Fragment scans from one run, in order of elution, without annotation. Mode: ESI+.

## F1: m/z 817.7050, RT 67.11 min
183.9968 : 100%
566.3445 : 40%
671.6896 : 23%
649.6390 : 21%
799.7809 : 13%
491.2463 : 12%
758.7043 : 12%
590.2472 : 12%
801.6172 : 11%
759.3440 : 10%
623.4364 : 9%
617.5460 : 8%
693.6504 : 8%
495.5982 : 8%
591.1035 : 7%
743.2832 : 6%
694.5309 : 6%
734.0189 : 6%
589.4441 : 6%
565.2893 : 6%
516.5922 : 5%
435.1855 : 5%

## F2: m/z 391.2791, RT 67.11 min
381.7833 : 100%
195.1439 : 87%
373.4080 : 66%
279.1454 : 57%
378.9819 : 43%
149.1469 : 34%
123.0500 : 33%
355.1459 : 32%
349.0499 : 31%
371.0993 : 22%
162.0888 : 20%

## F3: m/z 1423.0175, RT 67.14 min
848.3081 : 100%
850.4849 : 34%
1387.2693 : 28%
849.5675 : 27%
822.4435 : 26%
876.5588 : 22%
1404.7135 : 21%
846.6655 : 21%
840.4186 : 21%
1026.0104 : 20%
1414.2625 : 19%
874.5535 : 18%
595.2704 : 17%
573.5494 : 17%
1171.4576 : 17%
821.5079 : 16%
1405.5021 : 16%
1183.9038 : 16%
1007.8018 : 13%
932.5483 : 11%
1299.4525 : 11%
1377.2380 : 10%

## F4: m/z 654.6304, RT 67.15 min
654.6274 : 100%
636.6664 : 91%
637.5751 : 79%
619.6479 : 27%
369.4059 : 6%
342.4019 : 5%
311.2662 : 4%
371.3410 : 4%
596.6229 : 3%
638.3364 : 3%
437.4421 : 3%
563.5617 : 3%
634.6725 : 3%
370.4213 : 3%
594.4031 : 3%
504.9591 : 3%
439.8695 : 2%
609.3395 : 2%
331.1563 : 2%
618.7239 : 2%
610.5502 : 2%
312.3302 : 2%

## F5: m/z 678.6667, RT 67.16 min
660.6922 : 100%
661.4865 : 70%
678.6586 : 31%
662.4111 : 7%
328.3220 : 6%
537.4581 : 5%
620.4852 : 5%
184.1009 : 4%
618.4381 : 4%
310.2647 : 3%
642.9102 : 2%
423.2878 : 2%
291.2863 : 2%
669.4276 : 2%

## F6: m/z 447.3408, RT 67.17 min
289.1870 : 100%
141.1832 : 68%
307.1754 : 55%
429.4558 : 30%
99.1119 : 15%
430.4612 : 8%
391.3815 : 7%
387.2090 : 7%
403.1784 : 6%
418.4896 : 6%
265.1847 : 6%
149.1139 : 5%
431.2121 : 5%
389.0807 : 4%
235.0834 : 4%
179.1112 : 4%
390.1310 : 3%
305.2855 : 3%
373.3954 : 2%
341.2903 : 2%
253.1163 : 2%
319.2975 : 2%

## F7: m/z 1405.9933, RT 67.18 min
1387.3522 : 100%
1347.6686 : 57%
1373.8007 : 41%
807.4095 : 36%
1369.6656 : 31%
1120.8494 : 31%
913.9994 : 31%
853.7300 : 30%
1388.3301 : 27%
758.9790 : 26%
828.9283 : 25%
826.4817 : 25%
1327.2695 : 23%
855.7373 : 23%
1361.8022 : 19%
765.7249 : 19%
489.5722 : 17%
827.6394 : 17%
645.3958 : 16%
823.9551 : 16%
607.7025 : 14%
799.8988 : 14%

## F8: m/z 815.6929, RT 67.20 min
184.0266 : 100%
797.7251 : 37%
392.3155 : 19%
393.2845 : 15%
424.4514 : 9%
798.6954 : 8%
365.2935 : 5%
423.4930 : 4%
476.5353 : 4%
477.3759 : 4%
185.0995 : 3%
364.2949 : 3%

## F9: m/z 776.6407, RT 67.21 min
183.9812 : 100%
758.8177 : 6%
533.7598 : 6%
523.4534 : 5%
757.8251 : 5%
482.4648 : 4%
642.8622 : 3%
635.5673 : 3%
740.5438 : 3%
538.6304 : 2%

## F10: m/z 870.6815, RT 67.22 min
183.9999 : 100%
852.9553 : 15%
842.2649 : 13%
613.4203 : 10%
587.5543 : 9%
851.9780 : 9%
293.2642 : 9%
614.6786 : 9%
724.6552 : 9%
492.3922 : 8%
811.4279 : 8%
588.4314 : 8%
586.5890 : 8%
812.0676 : 6%
842.9106 : 6%
464.3510 : 6%
543.4034 : 6%
625.6848 : 6%
814.0560 : 6%
746.7917 : 5%
828.8992 : 5%
810.4926 : 4%

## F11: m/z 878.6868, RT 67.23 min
183.9657 : 100%
819.7401 : 90%
604.6425 : 27%
818.5444 : 21%
835.6930 : 9%
820.7367 : 7%
737.7284 : 6%
860.7460 : 6%
695.7571 : 4%
594.3154 : 4%
861.4329 : 3%
836.3192 : 3%
603.7263 : 3%
673.9207 : 3%
664.5988 : 3%
859.8663 : 3%
566.5544 : 3%
745.9893 : 2%
847.7231 : 2%
586.3754 : 2%
700.6232 : 2%
799.0104 : 2%

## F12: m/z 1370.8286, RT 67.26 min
1311.8793 : 100%
1284.9756 : 66%
1283.9503 : 48%
1354.9243 : 43%
1317.8781 : 36%
579.4714 : 31%
1354.1182 : 31%
1150.2351 : 30%
795.8601 : 30%
1325.4364 : 27%
1020.2635 : 26%
742.7421 : 25%
950.6162 : 25%
614.4054 : 24%
877.8557 : 24%
664.5856 : 23%
455.3257 : 22%
828.9255 : 20%
1294.3621 : 19%
1047.7990 : 19%
668.9745 : 18%
997.6482 : 18%

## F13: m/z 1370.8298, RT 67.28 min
947.6318 : 100%
1077.9282 : 61%
760.3119 : 55%
1311.0856 : 54%
383.7360 : 46%
1353.2972 : 38%
1293.8301 : 37%
1284.1581 : 34%
825.5900 : 30%
587.6005 : 27%
761.3403 : 26%
702.4963 : 25%
335.1704 : 24%
1087.1951 : 24%
388.1363 : 23%
1333.7316 : 21%
695.2545 : 19%
1224.4287 : 19%
1310.2177 : 19%
1191.7410 : 19%
854.7194 : 19%
1084.8583 : 18%

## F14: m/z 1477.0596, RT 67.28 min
274.9650 : 100%
601.5101 : 40%
602.5112 : 30%
95.0842 : 10%
1268.4849 : 8%
603.5229 : 8%
256.9543 : 7%
1297.0902 : 7%
604.5308 : 6%
637.8257 : 6%
1263.7152 : 5%
1268.9679 : 5%
817.2971 : 5%
965.2626 : 5%
1066.2003 : 5%
123.1146 : 5%
179.7926 : 5%
109.0999 : 5%
116.0245 : 4%
418.6671 : 4%
321.3197 : 4%
773.9982 : 4%

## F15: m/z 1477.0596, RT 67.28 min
875.5292 : 100%
876.5144 : 75%
602.4945 : 30%
601.5309 : 28%
873.5261 : 26%
874.7094 : 21%
877.5914 : 16%
878.5724 : 9%
899.4822 : 8%
855.5193 : 8%
603.5509 : 8%
900.5402 : 6%
600.7123 : 5%
599.5688 : 5%
858.5656 : 5%
881.5728 : 5%
857.4954 : 4%
901.6532 : 4%
856.5496 : 4%
882.5658 : 3%
604.6744 : 3%
849.4862 : 3%

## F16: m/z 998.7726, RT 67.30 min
109.0997 : 100%
184.0703 : 46%
998.7714 : 46%
493.3806 : 45%
155.1042 : 32%
97.1000 : 29%
95.0843 : 28%
125.0943 : 26%
383.2378 : 20%
265.2482 : 16%
229.1395 : 14%
93.0687 : 14%
227.1244 : 13%
121.0992 : 12%
107.0842 : 12%
390.0297 : 11%
135.1151 : 11%
271.1502 : 10%
119.0834 : 10%
465.3867 : 10%
353.2249 : 10%
509.3734 : 9%

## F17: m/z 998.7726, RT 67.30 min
981.0544 : 100%
980.0656 : 67%
493.3453 : 58%
840.8146 : 56%
509.5274 : 50%
491.4448 : 47%
383.2307 : 40%
635.4388 : 36%
822.8186 : 34%
463.6533 : 27%
495.3833 : 23%
856.7352 : 21%
796.6219 : 20%
938.6371 : 19%
742.6233 : 19%
399.4147 : 18%
381.2016 : 17%
523.4775 : 16%
634.6190 : 15%
355.3906 : 15%
659.6090 : 14%
331.0878 : 14%

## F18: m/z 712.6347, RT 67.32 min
467.4021 : 100%
439.3718 : 71%
495.4331 : 67%
523.4642 : 48%
95.0843 : 25%
109.0997 : 18%
211.2023 : 14%
183.1715 : 11%
123.1151 : 10%
239.2334 : 9%
155.1406 : 9%
97.0999 : 7%
137.1304 : 6%
111.1153 : 4%
551.4935 : 4%

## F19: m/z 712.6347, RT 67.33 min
695.5259 : 100%
425.4181 : 79%
523.4724 : 67%
666.6318 : 65%
529.1510 : 61%
693.5869 : 50%
294.2978 : 49%
389.3527 : 43%
519.0427 : 43%
474.4633 : 42%
639.5790 : 40%
330.2927 : 39%
653.4159 : 38%
694.3867 : 37%
588.5371 : 36%
439.7158 : 33%
499.5546 : 32%
419.4007 : 30%
261.1002 : 29%
621.8221 : 29%
207.0103 : 28%
431.8527 : 28%

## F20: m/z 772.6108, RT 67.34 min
183.9633 : 100%
754.8584 : 10%
521.4952 : 9%
713.8051 : 7%
712.7360 : 6%
743.8553 : 6%
516.6706 : 5%
371.3379 : 5%
760.7469 : 5%
628.7782 : 5%
754.2228 : 3%
698.8024 : 3%
760.0463 : 3%
755.7174 : 3%
616.5605 : 3%
602.5540 : 3%
401.3246 : 3%
518.7266 : 3%
560.6106 : 2%
504.7076 : 2%
673.6555 : 2%
729.5149 : 2%

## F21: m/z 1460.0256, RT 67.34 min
1460.0154 : 100%
1443.3517 : 22%
1444.1525 : 19%
823.7042 : 13%
914.5530 : 13%
1442.2782 : 12%
840.4852 : 12%
853.4691 : 11%
809.6058 : 11%
777.1830 : 10%
1402.8381 : 9%
848.2175 : 9%
1272.3951 : 9%
858.6064 : 9%
841.5491 : 9%
601.7214 : 9%
1378.8939 : 9%
898.7648 : 8%
886.4125 : 8%
1345.2023 : 8%
878.4141 : 8%
1400.0620 : 7%

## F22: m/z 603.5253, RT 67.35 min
95.0843 : 100%
603.5255 : 80%
109.0997 : 67%
121.0995 : 67%
135.1149 : 60%
97.0999 : 51%
265.2487 : 47%
149.1303 : 32%
111.1153 : 26%
123.1151 : 25%
247.2384 : 23%
107.0841 : 22%
93.0687 : 22%
163.1457 : 14%
151.1459 : 11%
165.1615 : 10%
137.1305 : 10%
153.1250 : 8%
177.1611 : 5%
111.0790 : 5%
113.0947 : 5%
125.1307 : 4%

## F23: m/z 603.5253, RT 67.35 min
265.2188 : 100%
321.2791 : 27%
247.1992 : 24%
529.5160 : 23%
135.0916 : 7%
149.1259 : 5%
547.5856 : 5%
266.3177 : 4%
339.2874 : 4%
151.1373 : 3%
163.1990 : 3%
177.0997 : 3%
511.7330 : 3%
530.4824 : 3%
179.1182 : 3%
165.1963 : 2%
319.3027 : 2%

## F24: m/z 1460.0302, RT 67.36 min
1460.0089 : 100%
881.8015 : 58%
854.3988 : 40%
1306.1307 : 39%
857.7511 : 29%
1442.3822 : 29%
867.6156 : 26%
841.7529 : 26%
735.6022 : 25%
1394.9862 : 25%
897.5229 : 21%
879.7380 : 19%
1441.2856 : 19%
1255.3555 : 17%
924.4457 : 14%
885.5985 : 14%
730.6938 : 13%
880.7765 : 13%
887.5492 : 12%
901.6289 : 11%
1400.1694 : 11%
1231.8208 : 11%

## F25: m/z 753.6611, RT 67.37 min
392.2911 : 100%
393.3130 : 91%
735.6534 : 70%
736.5874 : 32%
365.3387 : 30%
364.2379 : 29%
695.5057 : 24%
362.3572 : 23%
612.5863 : 22%
361.3192 : 19%
390.3404 : 17%
655.5703 : 16%
710.6619 : 16%
734.7382 : 13%
389.3961 : 13%
709.6798 : 11%
711.5992 : 10%
694.6079 : 10%
482.4052 : 8%
522.3002 : 6%
737.3318 : 5%
693.4862 : 4%

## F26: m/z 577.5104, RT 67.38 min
577.5099 : 100%
95.0843 : 47%
109.0997 : 35%
97.0999 : 23%
265.2486 : 22%
121.0994 : 19%
135.1148 : 19%
123.1151 : 18%
239.2332 : 13%
111.1153 : 11%
149.1302 : 9%
247.2383 : 9%
137.1305 : 8%
151.1457 : 5%
107.0841 : 5%
93.0686 : 5%
163.1456 : 4%
165.1615 : 4%
125.1306 : 3%
221.2231 : 3%
153.1251 : 3%
111.0788 : 2%

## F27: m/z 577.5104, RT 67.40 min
265.2056 : 100%
239.2266 : 45%
247.1566 : 26%
321.3028 : 25%
266.2167 : 18%
221.2170 : 10%
151.1249 : 10%
137.0995 : 8%
135.1064 : 8%
163.1741 : 8%
165.1313 : 6%
504.4470 : 6%
303.2938 : 5%
326.2470 : 5%
533.1926 : 5%
121.0444 : 4%
240.1553 : 4%
558.9437 : 4%
123.1624 : 4%
339.4091 : 4%
219.1471 : 4%
338.3686 : 3%

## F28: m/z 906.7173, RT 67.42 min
847.7175 : 100%
184.0794 : 96%
848.7161 : 64%
743.9464 : 37%
186.2173 : 37%
892.0709 : 37%
887.9164 : 33%
622.9031 : 31%
639.6799 : 31%
725.0488 : 31%
864.5939 : 27%
764.7236 : 26%
578.7422 : 25%
429.1409 : 25%
594.5978 : 25%
782.5691 : 24%
285.2686 : 21%
882.9656 : 21%
432.3728 : 19%
723.7593 : 19%
874.7888 : 18%
647.8467 : 18%

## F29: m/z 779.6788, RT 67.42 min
184.0704 : 100%
185.0740 : 30%
186.0745 : 25%
655.6085 : 10%
146.9798 : 4%
187.0781 : 2%

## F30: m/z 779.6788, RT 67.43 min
761.6246 : 100%
183.9613 : 86%
655.7401 : 78%
762.7172 : 57%
744.6675 : 56%
743.7125 : 33%
561.5088 : 24%
552.1053 : 22%
737.6826 : 21%
603.4562 : 21%
479.3770 : 18%
633.6376 : 17%
597.5170 : 16%
555.5510 : 15%
607.8025 : 15%
720.7710 : 14%
669.3833 : 14%
525.2977 : 14%
736.7920 : 14%
635.7360 : 13%
681.8024 : 13%
185.9244 : 12%

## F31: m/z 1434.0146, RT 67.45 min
1416.3740 : 100%
853.4863 : 85%
1415.3009 : 80%
1417.6578 : 63%
872.0012 : 57%
1413.6470 : 51%
1291.8571 : 38%
575.6553 : 38%
849.4180 : 36%
1373.9253 : 35%
854.7114 : 34%
879.1302 : 33%
787.5906 : 33%
824.2689 : 31%
851.6156 : 31%
699.4880 : 28%
1193.6150 : 27%
1013.2070 : 26%
1178.0331 : 23%
833.7655 : 22%
887.5128 : 21%
1227.0547 : 21%

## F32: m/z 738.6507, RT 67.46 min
439.3718 : 100%
465.3869 : 78%
577.5099 : 54%
549.4795 : 47%
493.4177 : 39%
467.4020 : 29%
95.0843 : 24%
109.0997 : 19%
521.4479 : 18%
265.2486 : 14%
127.1100 : 13%
239.2331 : 10%
155.1406 : 9%
123.1151 : 8%
97.0999 : 8%
137.1305 : 7%
121.0995 : 7%
135.1148 : 6%
211.2023 : 5%
111.1153 : 5%
247.2384 : 4%
237.2176 : 4%

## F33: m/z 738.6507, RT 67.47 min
439.4029 : 100%
577.5441 : 74%
465.4380 : 59%
549.4979 : 53%
493.4516 : 32%
467.4586 : 32%
721.6002 : 21%
521.4835 : 18%
495.4767 : 3%
440.0533 : 2%

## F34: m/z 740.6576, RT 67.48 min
579.5161 : 100%
440.3755 : 100%
466.3902 : 81%
441.3778 : 78%
467.3940 : 72%
551.4855 : 48%
439.3716 : 43%
578.5149 : 42%
495.4247 : 38%
550.4838 : 31%
469.4081 : 28%
494.4203 : 24%
465.3871 : 24%
468.4063 : 21%
681.4699 : 21%
109.1000 : 14%
95.0844 : 13%
127.1103 : 13%
577.5049 : 12%
265.2487 : 12%
184.0699 : 10%
523.4619 : 9%

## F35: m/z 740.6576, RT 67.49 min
579.5298 : 100%
440.3838 : 85%
441.4239 : 68%
467.4463 : 56%
466.4323 : 54%
578.5605 : 50%
551.5001 : 47%
439.3716 : 39%
723.6510 : 36%
550.5357 : 29%
469.5215 : 24%
468.4535 : 23%
495.4782 : 22%
494.4624 : 20%
465.4445 : 19%
523.4875 : 13%
577.6014 : 12%
522.4801 : 10%
722.7445 : 7%
549.5596 : 7%
493.4746 : 6%
681.5391 : 4%

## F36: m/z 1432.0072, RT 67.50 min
853.6719 : 100%
854.5332 : 51%
852.6167 : 48%
855.5287 : 46%
578.6487 : 38%
880.6709 : 19%
579.7078 : 18%
836.7742 : 18%
716.7865 : 16%
825.8824 : 14%
1413.5962 : 14%
1422.4777 : 14%
1359.2400 : 13%
1415.5436 : 10%
851.9132 : 10%
1240.0851 : 10%
705.4967 : 10%
834.8140 : 9%
577.6109 : 8%
346.0959 : 8%
1370.3717 : 8%
992.8395 : 8%

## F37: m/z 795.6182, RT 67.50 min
197.0640 : 100%
763.7354 : 35%
777.8042 : 34%
764.7460 : 24%
611.6396 : 20%
543.5844 : 20%
599.6461 : 18%
736.6219 : 16%
713.6243 : 14%
585.6106 : 11%
597.6058 : 11%
617.6513 : 10%
339.3238 : 10%
671.6920 : 9%
767.9174 : 8%
475.3858 : 8%
217.1431 : 7%
685.6536 : 7%
351.4209 : 7%
735.7015 : 7%
643.6834 : 7%
393.4447 : 7%

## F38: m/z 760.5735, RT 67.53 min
184.0090 : 100%
496.3608 : 4%
741.9283 : 3%
649.5068 : 2%

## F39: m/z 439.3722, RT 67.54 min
439.3721 : 100%
127.1100 : 55%
109.0998 : 42%
95.0843 : 33%
239.2334 : 12%
123.1152 : 12%
383.1354 : 9%
97.1000 : 8%
137.1306 : 6%
155.1408 : 6%
327.0730 : 5%
111.1154 : 4%
151.1460 : 3%
221.2235 : 3%
165.1614 : 2%
211.2023 : 2%
125.1308 : 2%

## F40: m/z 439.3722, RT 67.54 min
439.3737 : 100%
239.2069 : 43%
127.0814 : 17%
383.2158 : 7%
211.2100 : 6%
109.1124 : 5%
123.0642 : 5%
155.1055 : 5%
221.1960 : 5%
137.1615 : 4%
125.1471 : 2%
97.1344 : 2%
165.1597 : 2%
111.1206 : 1%
421.0303 : 1%

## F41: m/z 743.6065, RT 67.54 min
743.6049 : 100%
439.3719 : 13%
577.5102 : 11%
465.3869 : 11%
461.3531 : 10%
487.3683 : 9%
599.4917 : 9%
184.0705 : 8%
549.4797 : 3%
127.1100 : 2%
467.4026 : 2%
109.0998 : 2%
571.4602 : 2%
515.3984 : 2%
493.4177 : 2%
489.3844 : 2%
95.0843 : 2%
265.2489 : 2%
97.0999 : 1%
239.2334 : 1%
237.0389 : 1%
123.1151 : 1%

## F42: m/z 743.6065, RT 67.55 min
599.5782 : 100%
461.4286 : 65%
487.4440 : 61%
571.5872 : 23%
577.6051 : 17%
489.4420 : 12%
600.5745 : 12%
515.4711 : 11%
439.4578 : 9%
683.5896 : 7%
465.5375 : 6%
462.4285 : 6%
543.5109 : 6%
488.4377 : 5%
725.7307 : 5%
549.5577 : 3%
602.6104 : 3%
684.5909 : 3%
572.6034 : 2%
184.0607 : 2%
473.3415 : 2%

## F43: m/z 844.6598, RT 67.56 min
184.0388 : 100%
785.6318 : 38%
593.3766 : 18%
462.3286 : 13%
633.4542 : 10%
503.1011 : 10%
606.4596 : 10%
588.6425 : 9%
524.5138 : 9%
646.6320 : 8%
563.5989 : 8%
649.2953 : 8%
464.5390 : 8%
681.3896 : 8%
547.4564 : 8%
378.1987 : 7%
766.7513 : 6%
828.2241 : 6%
591.3565 : 6%
809.8888 : 6%
826.3942 : 6%
293.2400 : 5%

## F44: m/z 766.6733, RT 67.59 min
466.4770 : 100%
467.4377 : 82%
707.5330 : 70%
749.7040 : 69%
605.6627 : 55%
604.6228 : 37%
642.6549 : 37%
465.5201 : 32%
620.5935 : 26%
495.5331 : 22%
576.5646 : 21%
577.6284 : 19%
468.4300 : 18%
643.8578 : 15%
668.6022 : 12%
708.6508 : 10%
538.5767 : 9%
184.0961 : 9%
549.5278 : 9%
723.3943 : 7%
493.5209 : 7%
497.4797 : 7%

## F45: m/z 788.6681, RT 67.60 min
467.4416 : 100%
183.9965 : 99%
771.8943 : 38%
770.9535 : 30%
507.0114 : 18%
627.5995 : 17%
287.1885 : 14%
729.5774 : 13%
753.8783 : 10%
603.6033 : 10%
745.4923 : 9%
476.4561 : 8%
269.2260 : 8%
504.5889 : 8%
532.4771 : 7%
487.3614 : 7%
369.3121 : 7%
413.2651 : 6%
521.7114 : 6%
604.5664 : 5%
728.8080 : 5%
433.3198 : 5%

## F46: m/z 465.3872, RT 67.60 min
465.3871 : 100%
127.1100 : 56%
109.0997 : 46%
95.0843 : 34%
121.0995 : 24%
135.1149 : 22%
265.2488 : 19%
97.0999 : 18%
149.1303 : 11%
123.1152 : 9%
111.1153 : 9%
247.2385 : 9%
155.1406 : 6%
107.0841 : 6%
137.1306 : 6%
93.0686 : 5%
163.1458 : 5%
151.1459 : 3%
165.1611 : 3%
139.1096 : 3%
153.1253 : 3%
111.0790 : 2%

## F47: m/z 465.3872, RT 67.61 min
265.2585 : 100%
127.0611 : 23%
247.2183 : 19%
321.2694 : 17%
135.1738 : 10%
237.2449 : 8%
201.1295 : 8%
149.0946 : 8%
109.0692 : 6%
121.0689 : 6%
165.1979 : 5%
229.2808 : 4%
151.1024 : 4%
163.1861 : 4%
123.1626 : 3%
111.1042 : 3%
137.1558 : 2%
266.1277 : 2%
447.4177 : 2%

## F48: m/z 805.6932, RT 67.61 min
184.0707 : 100%
186.0750 : 27%
185.0744 : 24%
682.6376 : 8%
187.0785 : 6%
146.9799 : 6%
164.0072 : 2%

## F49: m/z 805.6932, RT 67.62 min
682.7303 : 100%
550.5444 : 80%
747.6989 : 78%
788.7180 : 74%
747.0786 : 54%
446.3677 : 47%
763.9258 : 47%
663.7100 : 29%
739.5237 : 27%
789.7854 : 26%
634.7880 : 24%
749.5800 : 21%
621.8200 : 19%
662.4313 : 17%
522.4399 : 17%
549.5151 : 17%
748.8624 : 16%
626.8469 : 16%
620.7848 : 14%
184.1441 : 13%
387.3733 : 12%
790.4777 : 12%

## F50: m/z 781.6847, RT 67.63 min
723.5175 : 100%
763.5708 : 91%
722.6155 : 69%
764.6897 : 53%
640.4855 : 48%
657.7939 : 47%
772.6998 : 35%
721.6641 : 32%
738.6943 : 30%
393.3205 : 30%
392.2169 : 24%
658.4867 : 22%
549.3124 : 22%
555.5306 : 22%
420.4143 : 21%
735.2789 : 20%
421.4050 : 20%
656.7588 : 18%
752.8671 : 18%
682.6704 : 16%
765.3402 : 14%
495.0287 : 14%

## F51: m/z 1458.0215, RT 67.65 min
853.2986 : 100%
879.6747 : 36%
880.6124 : 24%
577.5938 : 20%
1439.2928 : 18%
854.3557 : 16%
579.7024 : 13%
1417.0800 : 12%
851.5222 : 12%
881.6854 : 11%
867.4624 : 10%
1416.1782 : 10%
607.5519 : 10%
878.4781 : 8%
608.4901 : 7%
869.3373 : 7%
604.6144 : 7%
855.6533 : 7%
581.0350 : 7%
1193.2195 : 6%
1440.2638 : 6%
1334.8284 : 5%

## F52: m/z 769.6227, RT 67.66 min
769.6209 : 100%
465.3870 : 27%
487.3681 : 21%
184.0704 : 15%
603.5257 : 12%
625.5071 : 10%
265.2488 : 4%
575.4946 : 4%
493.4182 : 3%
597.4760 : 3%
127.1099 : 3%
95.0843 : 3%
109.0998 : 3%
515.3993 : 3%
135.1148 : 2%
121.0995 : 2%
185.0739 : 2%
467.4044 : 2%
97.1000 : 2%
146.9795 : 1%
149.1301 : 1%
519.4332 : 1%

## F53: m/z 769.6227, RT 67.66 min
487.3932 : 100%
625.5869 : 74%
597.5239 : 23%
515.4423 : 13%
710.5455 : 12%
603.5776 : 11%
465.4956 : 10%
569.4902 : 8%
489.4998 : 7%
628.6410 : 6%
541.4437 : 6%
513.4418 : 5%
184.0273 : 3%
543.5566 : 2%

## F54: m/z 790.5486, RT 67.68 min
184.0098 : 100%
772.8348 : 93%
534.6511 : 55%
519.2820 : 37%
706.7427 : 34%
728.9690 : 29%
505.7432 : 16%
730.8263 : 14%
667.6018 : 12%
610.7365 : 10%

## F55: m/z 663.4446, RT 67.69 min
607.3644 : 100%
551.3175 : 16%
607.9965 : 3%
645.6445 : 2%

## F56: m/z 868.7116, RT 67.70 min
809.6777 : 100%
744.7081 : 62%
184.0386 : 49%
539.5370 : 38%
825.6106 : 31%
850.5095 : 26%
598.5499 : 23%
613.5881 : 19%
612.6577 : 18%
490.4181 : 18%
723.6573 : 18%
464.5141 : 17%
812.9037 : 17%
661.5698 : 17%
584.5234 : 17%
509.7835 : 16%
306.0942 : 15%
701.6006 : 15%
810.8076 : 14%
770.7898 : 14%
734.2465 : 14%
745.6797 : 13%

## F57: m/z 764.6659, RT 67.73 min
465.4754 : 100%
603.5873 : 53%
747.6835 : 19%
575.5921 : 19%
467.4361 : 16%
493.4690 : 13%
491.5338 : 10%
547.5209 : 4%
519.5073 : 4%
439.4299 : 2%

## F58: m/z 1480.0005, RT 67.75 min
274.9653 : 100%
603.5256 : 69%
256.9550 : 12%
265.2491 : 10%
601.5115 : 7%
95.0843 : 6%
604.5275 : 6%
602.5137 : 6%
605.5372 : 6%
135.1150 : 5%
109.0997 : 4%
176.9902 : 4%
121.0998 : 3%
877.4794 : 3%
97.1000 : 3%
247.2383 : 2%
195.0000 : 2%
595.2320 : 2%
111.1154 : 2%
149.1308 : 2%

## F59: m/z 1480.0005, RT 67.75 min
877.5627 : 100%
603.5840 : 35%
876.5801 : 20%
878.5262 : 19%
875.5151 : 17%
879.5490 : 8%
601.5457 : 6%
602.5598 : 6%
604.5613 : 5%
859.6730 : 4%
605.6744 : 4%

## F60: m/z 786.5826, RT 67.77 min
504.5647 : 100%
264.1988 : 94%
503.5942 : 91%
184.0370 : 70%
502.8186 : 38%
768.9845 : 21%
533.4553 : 19%
489.4647 : 17%
490.1750 : 12%
664.3741 : 12%
574.5361 : 11%
771.1837 : 11%
266.2623 : 11%
597.3859 : 11%
467.1157 : 10%
447.2296 : 9%
727.9203 : 9%
530.4366 : 8%
756.2968 : 8%
764.1798 : 8%
463.1744 : 8%
248.2205 : 8%

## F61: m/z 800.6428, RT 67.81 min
184.0616 : 100%
548.4496 : 32%
782.9119 : 28%
547.6903 : 20%
741.5674 : 17%
532.3405 : 10%
538.5118 : 10%
498.5312 : 10%
618.3526 : 8%
545.8473 : 8%
562.1157 : 8%
518.5359 : 8%
520.5996 : 7%
501.4373 : 7%
612.7621 : 6%
742.8694 : 6%
798.4734 : 6%
245.1469 : 6%
295.1729 : 6%
391.2771 : 5%
487.4999 : 5%
206.0887 : 4%

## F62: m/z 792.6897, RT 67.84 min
775.7206 : 100%
603.4919 : 64%
493.4373 : 45%
492.4224 : 43%
494.4402 : 41%
495.4733 : 39%
602.5564 : 35%
631.6007 : 20%
521.4912 : 19%
575.6658 : 13%
733.6866 : 13%
574.5337 : 13%
775.0856 : 12%
757.7834 : 11%
668.6552 : 11%
491.4485 : 10%
520.3500 : 10%
607.6364 : 8%
183.9736 : 8%
601.5854 : 7%
630.6038 : 7%
467.3771 : 7%

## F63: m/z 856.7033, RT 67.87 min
183.9962 : 100%
184.9800 : 8%
537.5306 : 7%
715.7323 : 2%
673.8517 : 2%
186.0175 : 2%

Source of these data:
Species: Homo sapiens
Instrument: LTQ Orbitrap Velos
Treatment: pandemic H1N1 influenza virus (Cal04)
Strain: Calu-3
Extract: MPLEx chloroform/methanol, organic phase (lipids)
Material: cultured lung cells, lipid extract
Time: 36 h
Method: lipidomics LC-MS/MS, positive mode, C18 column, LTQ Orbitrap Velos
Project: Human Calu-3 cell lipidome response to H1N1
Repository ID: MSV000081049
